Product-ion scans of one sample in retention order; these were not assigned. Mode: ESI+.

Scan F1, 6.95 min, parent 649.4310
649.4298 100
177.1118 3
596.6578 2
163.1055 2
482.1123 2
99.9870 2
184.0706 2
323.1642 2
333.2084 2
543.3625 2

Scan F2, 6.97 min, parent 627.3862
627.3868 100
624.0340 14
199.0954 4
437.3449 3
247.9355 2
625.4305 2
439.3288 2
191.1029 2
356.2503 2
411.9832 2

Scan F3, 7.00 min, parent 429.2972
429.2981 100
427.3208 15
381.3170 9
225.1283 3
367.2634 2
147.0822 2
323.2298 2
135.0776 2
245.1870 2
325.2490 2

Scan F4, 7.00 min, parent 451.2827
451.2825 100
449.3024 54
327.2635 3
389.2889 3
135.0810 2
345.2778 2
431.3625 2
97.0639 2
209.1517 2
267.9389 2

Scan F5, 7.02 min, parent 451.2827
451.2814 100
449.3025 48
449.2529 5
433.3336 4
133.0636 3
89.0571 3
173.1004 3
332.0004 2
448.2953 2
175.1540 2

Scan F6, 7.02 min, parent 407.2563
407.2551 100
147.0832 11
367.1888 7
191.0987 7
339.1618 6
389.3135 6
107.0536 6
133.0654 6
133.0977 6
175.1113 6

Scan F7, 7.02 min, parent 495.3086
495.3087 100
493.3329 7
477.3537 4
393.1718 3
352.6910 3
245.1853 3
438.1833 3
492.4037 3
479.2923 2
311.1962 2

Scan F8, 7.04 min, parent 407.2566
407.2551 100
389.3024 18
147.0795 7
217.1289 5
235.1290 5
293.2176 5
182.1134 5
405.3195 5
384.1610 4
111.0784 4

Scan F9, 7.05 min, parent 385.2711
385.2699 100
261.2528 12
123.1144 9
323.2326 9
161.0712 8
173.0961 8
323.2620 8
110.0671 8
89.0540 7
366.2676 7

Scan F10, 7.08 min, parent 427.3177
427.3181 100
340.2773 25
381.3138 23
137.1336 15
217.1978 15
339.2701 14
409.3023 13
343.2236 13
180.1542 12
313.2222 12

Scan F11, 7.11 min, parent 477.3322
477.3373 100
409.3495 15
214.1240 11
459.3016 10
319.2686 10
293.8707 10
397.2306 9
125.1009 8
121.1020 8
413.3519 7

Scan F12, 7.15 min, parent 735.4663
735.4606 100
733.4547 20
668.1281 13
339.1928 13
191.1065 11
411.3824 10
263.1682 9
253.1839 9
725.4033 9
733.3962 9

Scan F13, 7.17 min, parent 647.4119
647.4141 100
644.0172 26
645.0092 17
645.4027 9
424.3155 8
484.9821 8
607.0068 7
530.3208 7
644.8694 7
167.1067 7

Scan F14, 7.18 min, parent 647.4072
647.4137 100
645.0172 9
322.1619 8
643.9926 7
572.8394 7
375.0313 6
540.9854 6
229.1414 5
645.3671 5
198.8631 4

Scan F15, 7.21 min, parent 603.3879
603.3871 100
596.0473 11
232.1248 9
601.3952 8
600.3665 7
161.1251 7
564.8456 6
295.2292 6
231.1093 6
293.2076 6

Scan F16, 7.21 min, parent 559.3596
559.3600 100
505.3281 11
331.1897 8
239.2281 7
175.0576 6
434.9460 6
295.2160 6
524.2990 6
83.0064 6
283.2506 5

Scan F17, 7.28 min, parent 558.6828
558.6812 100
166.0930 31
537.1439 17
527.8521 17
196.8516 16
284.1229 14
556.8585 14
526.5121 13
89.0610 12
556.3409 12

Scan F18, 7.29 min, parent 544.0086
544.0056 100
221.1159 13
210.1147 13
456.0086 11
221.1407 10
210.1372 10
166.0918 10
243.1560 9
144.0780 9
419.2406 8

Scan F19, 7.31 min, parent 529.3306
529.3292 100
133.0898 10
527.3178 9
497.2131 8
166.1081 8
337.1761 7
254.1493 7
276.0580 6
320.1652 6
447.1491 6

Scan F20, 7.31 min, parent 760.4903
760.4919 100
758.5212 29
710.1909 22
89.0587 13
758.0052 12
758.9288 11
109.0628 11
565.3867 11
202.8740 11
679.2828 11

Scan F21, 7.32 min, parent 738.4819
738.4713 100
736.4875 26
735.4767 16
89.0604 15
736.4175 14
735.9877 13
155.0923 10
161.1195 9
199.1226 8
288.0003 8

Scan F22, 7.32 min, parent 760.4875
760.4891 100
283.2676 16
607.9761 13
758.5112 10
122.9414 10
268.0118 10
244.1484 9
196.1390 8
719.3615 8
223.0968 8

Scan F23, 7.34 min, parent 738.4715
738.4742 100
735.9944 7
166.0899 6
509.3272 5
728.4777 5
736.4886 5
133.0871 4
271.2146 4
488.3599 3
124.0858 3

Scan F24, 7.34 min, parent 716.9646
716.9671 100
80.0538 7
97.1036 7
715.4562 7
196.0843 6
295.0193 6
714.9787 6
221.1389 6
133.0853 5
377.2150 5

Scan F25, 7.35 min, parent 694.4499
694.4459 100
691.9673 17
133.0882 6
177.1166 5
221.1347 5
692.4900 5
683.9630 4
129.0416 4
85.0992 4
271.1391 4

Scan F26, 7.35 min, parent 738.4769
738.4743 100
736.4727 11
381.1595 9
409.1879 7
599.5023 7
155.1462 7
222.1619 7
267.1485 6
177.1141 6
545.8206 6

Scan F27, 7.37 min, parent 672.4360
672.4361 100
670.4579 11
177.1115 9
669.4105 8
311.2513 5
655.4185 5
155.1057 5
628.9675 4
102.0666 4
220.1036 4

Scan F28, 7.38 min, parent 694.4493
694.4491 100
692.4664 14
691.9713 8
683.9556 6
691.4337 6
667.5399 4
349.1902 4
81.0338 4
453.3298 4
261.1009 4

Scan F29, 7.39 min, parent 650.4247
650.4234 100
133.0866 9
648.4435 7
277.0717 4
243.1607 4
210.1152 3
265.1633 3
124.0819 3
125.1332 3
262.1297 3

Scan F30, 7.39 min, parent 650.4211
650.4192 100
647.3946 8
647.9531 6
184.0590 5
313.3090 5
177.1136 5
155.1002 4
647.4570 4
343.6767 4
133.0839 4
